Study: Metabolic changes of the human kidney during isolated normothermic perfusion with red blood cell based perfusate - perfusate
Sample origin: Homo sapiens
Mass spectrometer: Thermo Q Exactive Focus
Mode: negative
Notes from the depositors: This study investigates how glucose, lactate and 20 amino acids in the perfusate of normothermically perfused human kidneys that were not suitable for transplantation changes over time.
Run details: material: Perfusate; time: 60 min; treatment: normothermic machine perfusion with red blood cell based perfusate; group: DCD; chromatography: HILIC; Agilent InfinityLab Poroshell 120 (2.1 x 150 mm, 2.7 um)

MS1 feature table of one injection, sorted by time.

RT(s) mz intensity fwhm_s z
138 168.999 1.0e5 20 -
138 204.942 3.6e4 31 -
138 162.934 3.1e4 10 -
139 159.157 7.8e4 10 -
140 229.020 4.7e4 16 -
140 172.106 3.4e4 30 -
140 453.176 3.1e4 18 -
142 256.059 8.3e4 25 -
142 204.976 6.3e4 15 -
145 159.155 7.4e4 7 -
146 182.856 7.1e4 95 -
147 159.157 6.3e4 4 -
150 179.856 3.4e4 93 -
151 184.858 3.3e4 96 -
153 159.050 6.3e4 4 -
153 189.000 7.0e4 20 -
155 187.003 2.2e5 20 -
155 163.076 4.5e4 37 -
156 302.066 3.5e4 42 -
158 159.155 9.1e4 14 -
158 113.061 4.4e4 34 -
158 293.054 3.1e4 19 -
159 278.153 6.9e4 24 -
160 159.048 9.0e4 14 -
160 242.176 1.9e5 43 1
160 171.004 6.0e4 37 -
162 188.075 3.3e4 34 -
162 161.106 1.6e5 46 -
163 177.860 1.2e5 96 -
163 174.861 1.2e5 94 -
166 159.158 5.9e4 3 -
168 139.113 4.2e4 16 -
168 145.087 4.6e4 76 -
170 216.961 6.2e4 22 -
170 157.062 7.1e4 24 -
170 147.045 8.5e4 21 -
174 180.859 1.9e5 95 -
174 179.860 7.0e4 95 -
175 176.859 9.1e4 95 -
175 151.061 1.3e5 30 -
